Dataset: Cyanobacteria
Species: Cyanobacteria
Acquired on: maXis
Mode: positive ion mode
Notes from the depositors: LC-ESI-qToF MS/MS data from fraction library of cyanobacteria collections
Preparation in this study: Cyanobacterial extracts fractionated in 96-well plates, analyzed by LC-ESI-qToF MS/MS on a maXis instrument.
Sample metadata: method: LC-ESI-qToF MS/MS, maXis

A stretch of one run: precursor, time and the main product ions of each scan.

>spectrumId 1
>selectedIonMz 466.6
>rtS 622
#              Product m/z    Intensity
--------------------------------------------
1              466.6          67
2              466.5          999
3              466.5          74
4              466.3          132
5              463.3          98
6              460.2          63
7              426.3          57
8              356.9          60
9              355.2          54
10             265.3          79
11             262.2          92
12             254.9          60
13             242.3          74
14             240.3          86
15             227.0          56
16             184.9          60
17             183.2          52
18             76.0           53
//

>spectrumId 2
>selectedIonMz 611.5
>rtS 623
#              Product m/z    Intensity
--------------------------------------------
1              611.7          34
2              611.6          29
3              611.4          999
4              609.9          39
5              609.8          33
6              609.4          37
7              608.7          56
8              577.8          39
9              577.6          28
10             540.9          38
11             499.3          44
12             498.3          51
13             472.9          31
14             430.9          31
15             306.9          66
16             272.2          51
17             226.9          35
18             200.9          29
//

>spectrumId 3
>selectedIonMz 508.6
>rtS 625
#              Product m/z    Intensity
--------------------------------------------
1              508.9          34
2              508.6          999
3              505.4          40
4              493.8          29
5              484.5          34
6              449.4          32
7              442.2          33
8              353.2          29
9              308.9          54
10             306.9          41
11             294.9          31
12             284.3          29
13             268.9          35
14             260.9          34
15             257.3          52
16             256.3          48
17             227.0          71
18             51.5           39
//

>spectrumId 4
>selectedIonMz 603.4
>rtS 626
#              Product m/z    Intensity
--------------------------------------------
1              603.4          999
2              601.5          130
3              578.0          45
4              554.1          53
5              467.3          44
6              430.9          76
7              427.3          47
8              401.8          47
9              389.3          53
10             367.2          45
11             295.9          68
12             227.0          226
13             185.2          45
14             185.1          52
15             174.2          47
16             173.2          42
17             171.6          49
18             71.6           43
//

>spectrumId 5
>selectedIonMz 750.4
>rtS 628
#              Product m/z    Intensity
--------------------------------------------
1              748.4          97
2              747.5          99
3              713.4          119
4              712.4          240
5              711.4          432
6              710.4          610
7              709.4          999
8              571.2          95
9              511.8          108
10             456.8          106
11             413.3          112
12             369.2          104
13             344.8          99
14             255.1          112
15             252.9          97
16             236.1          95
17             227.0          184
18             159.0          162
//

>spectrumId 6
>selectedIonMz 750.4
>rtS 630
#              Product m/z    Intensity
--------------------------------------------
1              750.5          116
2              748.5          118
3              713.4          159
4              712.4          225
5              711.4          435
6              710.4          644
7              709.4          999
8              699.8          125
9              694.3          114
10             663.5          114
11             456.8          164
12             435.3          134
13             430.9          112
14             362.9          207
15             320.9          152
16             242.9          112
17             227.0          216
18             159.0          168
//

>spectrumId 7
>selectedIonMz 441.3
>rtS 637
#              Product m/z    Intensity
--------------------------------------------
1              441.5          62
2              441.3          999
3              439.6          87
4              439.5          819
5              438.6          65
6              438.5          752
7              427.0          61
8              372.2          75
9              371.2          128
10             357.1          75
11             341.4          89
12             248.1          64
13             227.0          112
14             215.3          72
15             214.3          75
16             171.7          86
17             159.0          68
18             149.8          62
//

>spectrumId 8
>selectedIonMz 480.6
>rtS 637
#              Product m/z    Intensity
--------------------------------------------
1              480.8          45
2              480.6          999
3              480.5          44
4              480.2          55
5              478.4          51
6              478.3          43
7              442.3          47
8              441.3          165
9              397.1          40
10             394.7          47
11             387.7          43
12             357.8          52
13             285.0          52
14             263.1          63
15             257.3          51
16             228.3          47
17             227.0          41
18             179.0          46
//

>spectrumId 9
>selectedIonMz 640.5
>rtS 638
#              Product m/z    Intensity
--------------------------------------------
1              640.4          999
2              638.5          107
3              634.9          70
4              611.4          75
5              603.4          64
6              579.9          64
7              507.1          97
8              502.0          70
9              480.5          62
10             475.8          62
11             430.3          72
12             393.1          72
13             312.3          63
14             290.9          62
15             227.0          123
16             201.0          73
17             129.0          66
18             78.5           76
//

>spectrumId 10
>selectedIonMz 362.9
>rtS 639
#              Product m/z    Intensity
--------------------------------------------
1              363.2          55
2              362.7          88
3              361.3          42
4              361.2          60
5              301.6          53
6              299.1          46
7              286.3          55
8              266.2          44
9              228.0          77
10             227.0          999
11             160.0          74
12             159.0          622
13             130.0          41
14             57.2           46
//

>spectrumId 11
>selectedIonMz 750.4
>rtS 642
#              Product m/z    Intensity
--------------------------------------------
1              750.4          60
2              713.4          57
3              712.4          215
4              711.4          573
5              710.4          451
6              709.4          999
7              226.9          52
//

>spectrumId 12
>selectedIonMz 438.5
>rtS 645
#              Product m/z    Intensity
--------------------------------------------
1              438.9          16
2              438.8          14
3              438.5          999
4              430.4          13
5              419.6          13
6              395.7          11
7              372.2          11
8              371.9          11
9              371.2          32
10             315.2          12
11             306.9          12
12             301.2          14
13             284.6          13
14             261.2          12
15             242.3          12
16             237.0          12
17             227.0          16
18             214.3          22
//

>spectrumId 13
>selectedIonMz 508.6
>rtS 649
#              Product m/z    Intensity
--------------------------------------------
1              508.6          959
2              508.5          999
3              506.6          129
4              462.1          66
5              460.6          54
6              442.3          70
7              374.9          106
8              371.2          53
9              284.3          106
10             271.3          64
11             265.1          51
12             257.3          69
13             256.3          68
14             256.3          80
15             228.0          53
16             226.9          84
17             202.0          52
18             197.1          57
//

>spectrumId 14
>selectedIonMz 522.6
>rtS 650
#              Product m/z    Intensity
--------------------------------------------
1              522.6          999
2              520.6          113
3              489.3          39
4              481.9          31
5              461.4          34
6              455.3          53
7              453.3          34
8              415.5          35
9              397.1          31
10             385.2          31
11             328.6          34
12             320.9          46
13             271.3          31
14             270.3          64
15             252.9          68
16             235.1          44
17             207.6          32
18             184.9          78
//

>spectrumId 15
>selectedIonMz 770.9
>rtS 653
#              Product m/z    Intensity
--------------------------------------------
1              770.9          100
2              702.9          92
3              634.9          251
4              567.9          130
5              566.9          315
6              498.9          775
7              474.1          91
8              473.1          124
9              469.9          109
10             431.9          92
11             430.9          366
12             362.9          354
13             324.4          77
14             263.1          192
15             227.8          79
16             227.0          999
17             159.0          226
18             60.8           82
//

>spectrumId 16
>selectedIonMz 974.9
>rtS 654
#              Product m/z    Intensity
--------------------------------------------
1              907.4          134
2              906.8          179
3              839.8          211
4              838.8          616
5              826.8          132
6              770.8          152
7              703.9          139
8              702.9          578
9              634.9          168
10             567.9          148
11             566.9          302
12             498.9          224
13             494.6          242
14             466.5          132
15             430.9          506
16             429.0          130
17             362.9          459
18             226.9          999
//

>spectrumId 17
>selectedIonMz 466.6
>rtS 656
#              Product m/z    Intensity
--------------------------------------------
1              466.8          59
2              466.5          999
3              466.3          127
4              464.5          99
5              464.5          57
6              425.3          57
7              401.0          59
8              332.8          62
9              303.1          59
10             296.9          55
11             266.0          77
12             227.9          58
13             227.0          234
14             181.1          66
15             171.1          60
16             159.0          69
17             158.8          57
18             150.1          60
//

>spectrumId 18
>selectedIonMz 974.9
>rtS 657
#              Product m/z    Intensity
--------------------------------------------
1              906.8          153
2              838.8          187
3              824.5          103
4              772.9          135
5              710.7          120
6              702.9          239
7              566.9          195
8              494.6          176
9              430.9          215
10             362.9          378
11             316.9          122
12             265.6          144
13             227.0          999
14             161.0          101
15             160.0          110
16             159.0          163
17             148.0          99
18             132.6          99
//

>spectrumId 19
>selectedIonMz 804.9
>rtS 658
#              Product m/z    Intensity
--------------------------------------------
1              762.4          97
2              670.0          101
3              667.8          119
4              566.9          155
5              556.8          93
6              498.9          313
7              431.9          158
8              430.9          240
9              429.2          93
10             420.8          93
11             388.4          117
12             362.9          190
13             336.8          106
14             236.1          117
15             227.0          999
16             216.9          119
17             159.0          164
18             144.4          108
//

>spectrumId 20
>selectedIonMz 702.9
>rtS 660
#              Product m/z    Intensity
--------------------------------------------
1              699.1          47
2              670.5          134
3              634.9          92
4              566.9          219
5              498.9          254
6              432.9          72
7              431.9          125
8              430.9          999
9              364.9          46
10             363.9          72
11             362.9          296
12             361.1          54
13             345.2          72
14             227.0          796
15             159.5          62
16             159.0          237
17             147.1          85
18             121.5          57
//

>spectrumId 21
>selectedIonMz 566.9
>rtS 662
#              Product m/z    Intensity
--------------------------------------------
1              566.6          145
2              563.4          70
3              546.8          72
4              532.4          71
5              455.3          78
6              431.9          87
7              430.9          703
8              363.9          95
9              362.9          748
10             360.3          74
11             294.9          288
12             253.2          62
13             228.0          147
14             227.0          999
15             159.0          651
16             141.4          65
17             132.8          76
18             114.5          62
//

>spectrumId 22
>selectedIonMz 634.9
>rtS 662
#              Product m/z    Intensity
--------------------------------------------
1              566.9          114
2              515.3          103
3              501.0          116
4              498.9          248
5              431.9          145
6              430.9          725
7              364.9          101
8              363.9          274
9              362.9          561
10             336.1          110
11             294.9          156
12             242.8          116
13             227.0          999
14             201.0          110
15             192.0          114
16             179.8          131
17             159.0          305
18             81.9           107
//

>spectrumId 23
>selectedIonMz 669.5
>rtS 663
#              Product m/z    Intensity
--------------------------------------------
1              669.6          31
2              669.5          999
3              667.5          56
4              667.0          56
5              635.4          70
6              566.9          40
7              533.0          30
8              498.9          33
9              430.9          83
10             363.9          45
11             362.9          96
12             294.9          33
13             283.3          37
14             229.0          42
15             228.0          32
16             226.9          133
17             185.1          41
18             159.0          85
//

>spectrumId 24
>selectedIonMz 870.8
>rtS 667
#              Product m/z    Intensity
--------------------------------------------
1              702.9          218
2              668.9          113
3              634.9          121
4              566.9          378
5              494.6          97
6              490.9          105
7              438.5          140
8              430.9          309
9              407.2          101
10             362.9          139
11             299.0          101
12             227.0          999
13             216.9          152
14             159.0          146
15             152.0          97
16             146.1          97
17             141.4          97
18             108.1          97
//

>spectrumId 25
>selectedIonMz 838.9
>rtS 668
#              Product m/z    Intensity
--------------------------------------------
1              838.5          97
2              835.6          122
3              770.9          80
4              770.8          181
5              702.9          389
6              634.9          119
7              567.9          139
8              566.9          407
9              500.9          84
10             498.9          172
11             430.9          135
12             374.3          84
13             309.1          78
14             294.9          109
15             227.0          999
16             159.0          167
17             156.2          78
18             81.6           81
//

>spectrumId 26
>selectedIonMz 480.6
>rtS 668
#              Product m/z    Intensity
--------------------------------------------
1              480.5          999
2              480.2          46
3              479.0          41
4              478.3          43
5              456.8          43
6              454.7          47
7              447.0          40
8              439.3          47
9              421.2          51
10             397.1          39
11             383.3          51
12             364.2          39
13             298.9          44
14             256.3          40
15             230.3          41
16             229.3          40
17             227.0          67
18             128.4          56
//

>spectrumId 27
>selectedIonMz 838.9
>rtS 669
#              Product m/z    Intensity
--------------------------------------------
1              770.9          117
2              702.9          276
3              691.0          78
4              634.9          85
5              568.8          71
6              567.9          72
7              566.9          186
8              498.9          93
9              431.9          92
10             430.9          244
11             407.5          77
12             365.0          70
13             362.9          295
14             294.9          100
15             227.0          999
16             214.3          68
17             159.0          211
18             105.9          65
//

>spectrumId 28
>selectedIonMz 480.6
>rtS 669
#              Product m/z    Intensity
--------------------------------------------
1              480.5          999
2              480.4          51
3              451.4          51
4              442.1          51
5              441.3          68
6              421.2          54
7              399.9          51
8              389.0          51
9              379.3          52
10             352.3          55
11             347.0          64
12             270.3          61
13             183.2          63
14             179.3          61
15             146.1          63
16             113.1          63
//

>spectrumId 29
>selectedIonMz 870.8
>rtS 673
#              Product m/z    Intensity
--------------------------------------------
1              870.8          105
2              867.6          99
3              838.8          145
4              702.9          230
5              635.1          128
6              634.9          161
7              567.9          110
8              566.9          294
9              498.9          141
10             494.5          101
11             430.9          366
12             410.2          99
13             362.9          261
14             362.9          122
15             267.0          112
16             228.0          130
17             227.0          999
18             159.0          304
//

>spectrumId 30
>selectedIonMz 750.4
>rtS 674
#              Product m/z    Intensity
--------------------------------------------
1              713.4          52
2              712.4          242
3              711.4          527
4              710.4          455
5              709.4          999
6              227.0          71
//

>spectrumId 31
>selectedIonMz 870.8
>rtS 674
#              Product m/z    Intensity
--------------------------------------------
1              867.6          120
2              838.8          188
3              834.3          92
4              771.5          94
5              566.9          212
6              517.9          92
7              515.9          94
8              498.9          144
9              430.9          132
10             419.4          108
11             388.9          122
12             363.9          96
13             362.9          152
14             294.9          100
15             229.0          92
16             227.0          999
17             218.9          96
18             159.0          98
//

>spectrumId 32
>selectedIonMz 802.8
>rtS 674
#              Product m/z    Intensity
--------------------------------------------
1              799.3          94
2              688.8          104
3              573.2          94
4              566.9          113
5              499.9          92
6              498.9          198
7              464.3          96
8              430.9          473
9              363.9          107
10             362.9          332
11             327.2          104
12             294.9          98
13             289.1          98
14             256.0          111
15             227.0          999
16             164.9          115
17             159.0          228
18             122.2          104
//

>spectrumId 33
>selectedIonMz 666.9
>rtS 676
#              Product m/z    Intensity
--------------------------------------------
1              665.3          182
2              664.5          249
3              503.0          186
4              498.9          342
5              430.9          513
6              401.2          182
7              362.9          902
8              362.8          219
9              350.2          178
10             311.3          320
11             309.2          197
12             290.9          163
13             229.0          186
14             227.0          999
15             216.9          238
16             163.1          189
17             159.0          423
18             155.6          186
//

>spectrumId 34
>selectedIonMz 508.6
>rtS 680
#              Product m/z    Intensity
--------------------------------------------
1              509.0          60
2              508.6          999
3              506.6          99
4              506.5          78
5              506.5          61
6              506.3          60
7              469.3          58
8              456.9          72
9              450.4          57
10             373.2          72
11             358.8          74
12             325.2          61
13             306.9          67
14             282.3          60
15             256.3          108
16             254.3          75
17             252.9          64
18             227.0          147
//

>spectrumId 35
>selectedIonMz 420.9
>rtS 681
#              Product m/z    Intensity
--------------------------------------------
1              421.2          999
2              419.3          158
3              419.3          168
4              419.2          114
5              418.3          111
6              384.2          80
7              354.9          105
8              352.9          123
9              352.8          152
10             351.2          107
11             294.9          77
12             284.9          101
13             284.0          80
14             227.0          615
15             218.9          114
16             217.9          96
17             216.9          473
18             159.0          216
//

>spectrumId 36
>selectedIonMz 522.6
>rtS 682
#              Product m/z    Intensity
--------------------------------------------
1              522.6          999
2              522.3          22
3              520.6          71
4              519.4          22
5              489.3          26
6              472.8          20
7              388.9          21
8              320.9          29
9              270.3          65
10             270.3          39
11             268.3          24
12             222.4          26
13             215.4          22
14             184.9          34
15             181.7          21
16             180.2          24
17             159.0          26
18             145.2          23
//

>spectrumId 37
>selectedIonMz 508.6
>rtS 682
#              Product m/z    Intensity
--------------------------------------------
1              508.6          999
2              506.6          65
3              474.8          47
4              466.3          50
5              441.3          57
6              440.2          45
7              439.2          85
8              306.9          44
9              284.3          84
10             277.2          54
11             257.3          45
12             256.3          85
13             254.3          50
14             242.8          52
15             230.3          47
16             227.0          73
17             184.9          44
18             174.1          73
//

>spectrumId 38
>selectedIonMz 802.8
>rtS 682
#              Product m/z    Intensity
--------------------------------------------
1              802.9          145
2              802.6          120
3              702.9          124
4              661.9          114
5              566.9          129
6              515.9          120
7              454.2          110
8              447.9          114
9              430.9          217
10             404.9          171
11             362.9          175
12             352.9          116
13             284.9          107
14             227.0          999
15             161.0          114
16             159.0          169
17             156.4          122
18             155.1          114
//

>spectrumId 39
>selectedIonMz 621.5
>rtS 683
#              Product m/z    Intensity
--------------------------------------------
1              621.5          999
2              619.4          52
3              603.5          51
4              576.6          28
5              554.8          37
6              548.8          27
7              520.4          67
8              519.4          249
9              499.9          28
10             491.4          38
11             488.8          36
12             477.4          30
13             469.9          34
14             464.5          36
15             420.9          27
16             394.3          54
17             362.9          41
18             227.0          64
//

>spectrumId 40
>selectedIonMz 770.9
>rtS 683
#              Product m/z    Intensity
--------------------------------------------
1              767.5          93
2              702.9          127
3              700.0          103
4              634.9          271
5              567.9          95
6              566.9          319
7              498.9          352
8              431.9          121
9              430.9          512
10             418.0          97
11             362.9          265
12             229.0          150
13             227.0          999
14             159.0          397
15             121.8          99
16             117.0          111
17             91.0           99
18             74.6           97
//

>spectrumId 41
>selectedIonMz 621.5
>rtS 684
#              Product m/z    Intensity
--------------------------------------------
1              621.5          999
2              619.4          66
3              605.5          35
4              603.5          41
5              521.4          52
6              520.4          122
7              519.4          271
8              488.8          48
9              477.4          48
10             422.3          34
11             420.9          40
12             407.3          41
13             352.9          55
14             340.4          72
15             311.3          44
16             227.0          85
17             216.9          41
18             159.0          54
//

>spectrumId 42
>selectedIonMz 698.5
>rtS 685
#              Product m/z    Intensity
--------------------------------------------
1              698.6          36
2              698.5          999
3              698.3          41
4              696.0          68
5              566.9          142
6              498.9          86
7              444.9          37
8              439.1          35
9              430.9          312
10             430.9          38
11             390.5          51
12             371.2          35
13             362.9          64
14             243.1          40
15             228.0          37
16             227.0          313
17             226.9          37
18             159.0          82
//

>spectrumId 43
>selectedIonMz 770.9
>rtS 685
#              Product m/z    Intensity
--------------------------------------------
1              770.8          140
2              767.8          80
3              699.0          105
4              634.9          271
5              566.9          207
6              498.9          392
7              430.9          337
8              401.2          99
9              388.8          88
10             371.2          88
11             362.9          318
12             357.2          76
13             337.4          78
14             230.9          76
15             227.0          999
16             159.0          332
17             142.0          76
18             139.8          80
//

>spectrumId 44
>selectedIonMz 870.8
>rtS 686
#              Product m/z    Intensity
--------------------------------------------
1              870.7          96
2              867.7          82
3              867.6          102
4              770.9          80
5              702.9          142
6              652.8          94
7              566.9          274
8              494.6          102
9              430.9          287
10             420.9          84
11             363.9          78
12             362.9          187
13             294.9          100
14             227.0          999
15             207.1          100
16             159.0          249
17             110.0          84
18             91.0           104
//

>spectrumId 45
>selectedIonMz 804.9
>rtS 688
#              Product m/z    Intensity
--------------------------------------------
1              804.6          88
2              634.9          212
3              566.9          271
4              559.9          86
5              533.4          88
6              522.6          121
7              498.9          391
8              445.3          80
9              437.2          82
10             432.9          157
11             430.9          179
12             362.9          115
13             347.2          88
14             293.0          80
15             227.0          999
16             225.5          88
17             216.1          82
18             180.5          82
//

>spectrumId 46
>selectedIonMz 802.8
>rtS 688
#              Product m/z    Intensity
--------------------------------------------
1              702.9          80
2              692.8          71
3              634.9          122
4              498.9          156
5              483.2          70
6              469.9          74
7              430.9          189
8              363.9          73
9              362.9          303
10             361.2          77
11             301.2          74
12             294.9          158
13             277.2          73
14             228.0          70
15             227.0          999
16             192.8          70
17             168.9          85
18             159.0          314
//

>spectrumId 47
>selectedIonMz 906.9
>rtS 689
#              Product m/z    Intensity
--------------------------------------------
1              844.1          120
2              838.8          191
3              771.9          162
4              770.9          812
5              702.9          608
6              634.9          522
7              632.3          109
8              566.9          395
9              538.2          109
10             499.9          111
11             498.9          343
12             437.2          120
13             431.9          124
14             430.9          278
15             362.9          399
16             294.9          170
17             227.0          999
18             159.0          137
//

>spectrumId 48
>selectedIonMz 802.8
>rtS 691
#              Product m/z    Intensity
--------------------------------------------
1              799.5          106
2              702.9          156
3              634.9          122
4              566.9          147
5              499.9          87
6              498.9          237
7              431.9          137
8              430.9          428
9              378.9          89
10             362.9          158
11             353.4          112
12             352.8          87
13             300.9          108
14             269.0          120
15             228.0          127
16             227.0          999
17             184.9          96
18             159.0          212
//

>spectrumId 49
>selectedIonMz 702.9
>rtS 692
#              Product m/z    Intensity
--------------------------------------------
1              700.0          83
2              699.5          234
3              699.0          252
4              691.5          51
5              666.5          51
6              566.9          164
7              498.9          108
8              430.9          710
9              425.4          51
10             371.2          57
11             362.9          340
12             337.6          55
13             294.9          53
14             273.1          51
15             239.1          50
16             227.0          999
17             159.0          284
18             125.8          64
//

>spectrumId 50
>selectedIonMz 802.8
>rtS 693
#              Product m/z    Intensity
--------------------------------------------
1              770.8          118
2              646.8          86
3              626.9          95
4              566.9          133
5              522.6          86
6              520.5          97
7              498.9          193
8              495.6          116
9              422.3          95
10             393.1          93
11             362.9          202
12             295.8          101
13             294.9          130
14             228.0          141
15             227.0          999
16             226.9          133
17             159.0          338
18             138.1          88
//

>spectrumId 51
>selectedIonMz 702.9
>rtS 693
#              Product m/z    Intensity
--------------------------------------------
1              700.0          141
2              699.5          450
3              699.0          342
4              566.9          201
5              564.9          105
6              498.9          267
7              494.6          115
8              470.8          109
9              432.9          100
10             431.9          120
11             430.9          999
12             430.8          117
13             364.9          135
14             363.9          98
15             362.9          786
16             233.2          102
17             226.9          963
18             159.0          497
//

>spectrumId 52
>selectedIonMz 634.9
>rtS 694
#              Product m/z    Intensity
--------------------------------------------
1              634.9          118
2              631.4          136
3              566.9          105
4              565.0          81
5              507.1          81
6              483.5          97
7              437.2          85
8              431.9          132
9              431.0          118
10             430.9          552
11             366.9          81
12             363.9          81
13             362.9          763
14             294.9          140
15             283.3          85
16             227.0          999
17             216.9          86
18             159.0          475
//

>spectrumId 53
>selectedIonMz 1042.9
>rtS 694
#              Product m/z    Intensity
--------------------------------------------
1              921.8          111
2              906.8          248
3              838.8          390
4              796.7          100
5              770.9          235
6              753.5          102
7              702.8          133
8              563.4          146
9              540.9          111
10             526.9          106
11             484.8          106
12             462.9          95
13             428.3          124
14             363.9          124
15             362.9          374
16             269.0          97
17             227.0          999
18             159.0          193
//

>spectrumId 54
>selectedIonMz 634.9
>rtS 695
#              Product m/z    Intensity
--------------------------------------------
1              633.1          43
2              632.4          40
3              631.4          63
4              566.9          146
5              498.9          144
6              430.9          359
7              364.9          53
8              363.9          58
9              362.9          999
10             294.9          109
11             244.9          41
12             227.0          639
13             178.7          41
14             159.0          172
//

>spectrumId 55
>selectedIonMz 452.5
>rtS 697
#              Product m/z    Intensity
--------------------------------------------
1              452.6          71
2              452.5          999
3              452.3          71
4              436.5          66
5              432.4          52
6              413.3          67
7              409.2          64
8              385.2          71
9              362.9          62
10             336.9          74
11             247.1          108
12             228.3          67
13             226.9          78
14             213.1          67
15             190.9          71
16             173.1          64
//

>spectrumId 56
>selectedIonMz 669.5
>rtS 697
#              Product m/z    Intensity
--------------------------------------------
1              669.5          326
2              667.4          135
3              649.4          115
4              628.4          94
5              603.5          139
6              599.4          90
7              537.6          98
8              531.7          94
9              500.9          102
10             498.9          96
11             433.9          86
12             430.9          268
13             368.9          88
14             362.9          352
15             228.0          106
16             227.0          999
17             166.0          90
18             146.1          104
//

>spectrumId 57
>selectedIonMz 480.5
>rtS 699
#              Product m/z    Intensity
--------------------------------------------
1              480.5          999
2              480.3          50
3              474.2          41
4              412.1          41
5              378.6          38
6              349.7          39
7              347.2          48
8              311.3          42
9              284.6          36
10             271.3          39
11             256.3          139
12             252.9          36
13             242.3          43
14             228.2          59
15             182.2          45
16             177.0          36
17             158.2          35
18             86.6           43
//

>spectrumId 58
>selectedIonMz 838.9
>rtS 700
#              Product m/z    Intensity
--------------------------------------------
1              770.9          112
2              702.9          156
3              634.9          187
4              566.9          226
5              498.9          101
6              467.4          98
7              430.9          265
8              425.3          70
9              362.9          164
10             311.1          70
11             294.9          97
12             278.3          73
13             272.6          83
14             255.5          88
15             228.0          107
16             227.0          999
17             205.1          67
18             159.0          123
//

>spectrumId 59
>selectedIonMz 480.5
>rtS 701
#              Product m/z    Intensity
--------------------------------------------
1              480.5          999
2              478.5          40
3              443.0          45
4              413.2          34
5              356.4          35
6              343.2          35
7              326.3          49
8              299.2          35
9              298.3          42
10             258.3          41
11             257.3          41
12             256.3          98
13             254.3          60
14             242.3          40
15             229.2          36
16             228.2          111
17             226.3          36
18             106.8          37
//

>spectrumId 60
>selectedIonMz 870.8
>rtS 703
#              Product m/z    Intensity
--------------------------------------------
1              870.7          103
2              867.6          220
3              840.1          107
4              702.9          187
5              699.0          97
6              566.9          138
7              555.4          107
8              508.2          111
9              499.9          126
10             498.9          150
11             431.9          97
12             430.9          202
13             362.9          245
14             243.0          107
15             227.0          999
16             187.0          109
17             159.0          179
18             121.8          93
//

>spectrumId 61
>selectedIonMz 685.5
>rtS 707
#              Product m/z    Intensity
--------------------------------------------
1              685.6          35
2              685.4          999
3              683.5          42
4              683.4          29
5              566.9          49
6              564.8          23
7              482.9          23
8              475.4          26
9              445.3          23
10             430.9          26
11             380.3          23
12             362.9          30
13             272.2          32
14             243.2          25
15             227.0          74
16             192.1          25
17             159.0          43
18             52.5           25
//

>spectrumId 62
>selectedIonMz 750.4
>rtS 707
#              Product m/z    Intensity
--------------------------------------------
1              750.5          144
2              747.9          184
3              747.6          101
4              746.8          115
5              713.4          111
6              712.4          313
7              711.4          366
8              710.4          502
9              709.4          999
10             702.8          93
11             685.4          91
12             669.2          93
13             433.1          99
14             430.9          168
15             326.9          97
16             227.0          340
17             201.0          99
18             159.0          139
//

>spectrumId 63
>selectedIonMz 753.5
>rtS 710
#              Product m/z    Intensity
--------------------------------------------
1              753.4          147
2              749.5          87
3              712.4          176
4              711.4          260
5              710.4          169
6              709.4          533
7              694.4          90
8              687.4          242
9              686.4          356
10             685.4          999
11             680.3          70
12             649.3          71
13             498.9          77
14             496.7          77
15             495.3          76
16             411.1          76
17             226.9          216
18             159.0          69
//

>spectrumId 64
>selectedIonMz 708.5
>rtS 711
#              Product m/z    Intensity
--------------------------------------------
1              708.5          999
2              705.5          37
3              665.5          98
4              664.5          416
5              663.5          757
6              608.4          73
7              607.4          181
8              552.3          182
9              551.3          316
10             497.3          45
11             496.3          209
12             495.3          457
13             440.2          54
14             439.2          152
15             227.0          33
//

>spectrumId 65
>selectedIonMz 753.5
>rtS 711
#              Product m/z    Intensity
--------------------------------------------
1              753.4          109
2              751.5          46
3              718.0          47
4              712.4          86
5              711.4          210
6              710.4          91
7              709.4          175
8              704.4          43
9              703.4          51
10             695.3          47
11             688.4          66
12             687.4          116
13             686.4          379
14             685.4          999
15             362.9          59
16             227.0          185
17             122.6          51
18             94.1           49
//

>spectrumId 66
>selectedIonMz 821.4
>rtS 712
#              Product m/z    Intensity
--------------------------------------------
1              821.4          104
2              753.4          98
3              702.9          74
4              687.4          182
5              686.4          342
6              685.4          999
7              578.8          72
8              488.3          114
9              362.9          77
10             329.2          87
11             299.2          74
12             242.9          74
13             227.0          144
14             216.1          71
15             163.1          111
16             161.1          149
17             159.0          152
18             156.1          72
//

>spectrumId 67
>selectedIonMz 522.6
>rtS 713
#              Product m/z    Intensity
--------------------------------------------
1              522.6          999
2              520.6          26
3              519.8          28
4              519.4          31
5              496.5          31
6              485.5          26
7              440.3          26
8              430.9          55
9              414.0          32
10             388.9          28
11             336.9          29
12             282.3          28
13             271.3          39
14             270.3          67
15             264.9          29
16             252.9          25
17             251.1          25
18             218.9          26
//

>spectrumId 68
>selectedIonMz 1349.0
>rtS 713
#              Product m/z    Intensity
--------------------------------------------
1              1348.9         104
2              1210.7         41
3              688.4          84
4              687.4          127
5              686.4          639
6              685.4          999
7              227.0          48
//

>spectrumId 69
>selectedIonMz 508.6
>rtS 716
#              Product m/z    Intensity
--------------------------------------------
1              508.6          999
2              508.3          96
3              506.6          162
4              472.3          116
5              465.3          87
6              440.1          98
7              439.2          87
8              383.2          90
9              371.2          164
10             328.3          114
11             306.6          103
12             304.9          105
13             256.3          103
14             255.3          94
15             226.9          214
16             226.2          87
17             216.9          94
18             179.7          105
//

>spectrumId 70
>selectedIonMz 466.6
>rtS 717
#              Product m/z    Intensity
--------------------------------------------
1              466.8          28
2              466.5          999
3              466.3          52
4              463.8          20
5              462.9          18
6              451.2          19
7              433.9          21
8              432.8          23
9              431.8          21
10             430.9          18
11             362.9          20
12             310.1          20
13             258.1          19
14             247.0          18
15             242.3          53
16             228.9          26
17             227.0          77
18             159.0          65
//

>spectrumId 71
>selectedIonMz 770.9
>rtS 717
#              Product m/z    Intensity
--------------------------------------------
1              702.9          99
2              634.9          277
3              579.1          74
4              567.9          145
5              566.9          400
6              500.9          72
7              499.9          61
8              498.9          588
9              494.6          69
10             430.9          474
11             362.9          334
12             294.9          122
13             227.0          999
14             198.2          66
15             190.5          72
16             159.0          307
17             158.9          92
18             108.1          124
//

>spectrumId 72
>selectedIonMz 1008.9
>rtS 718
#              Product m/z    Intensity
--------------------------------------------
1              969.8          96
2              872.8          85
3              838.8          100
4              741.0          87
5              702.9          115
6              635.9          96
7              634.9          126
8              500.9          85
9              498.9          156
10             466.5          96
11             430.9          282
12             407.0          83
13             362.9          269
14             286.9          85
15             227.9          109
16             227.0          999
17             195.0          89
18             159.0          143
//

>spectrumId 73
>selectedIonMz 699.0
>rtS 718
#              Product m/z    Intensity
--------------------------------------------
1              699.4          82
2              699.0          118
3              696.5          67
4              644.8          79
5              566.9          457
6              499.9          71
7              498.9          185
8              431.9          80
9              430.9          590
10             373.3          72
11             362.9          174
12             329.3          62
13             291.2          69
14             227.0          999
15             203.1          64
16             201.0          64
17             161.0          71
18             159.0          245
//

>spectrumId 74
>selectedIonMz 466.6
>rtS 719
#              Product m/z    Intensity
--------------------------------------------
1              466.8          26
2              466.5          999
3              466.4          15
4              466.3          56
5              464.3          18
6              463.3          27
7              419.0          16
8              404.3          15
9              339.9          13
10             306.7          14
11             283.8          18
12             253.0          16
13             243.3          15
14             242.3          22
15             227.0          75
16             200.9          14
17             168.1          18
18             159.0          28
//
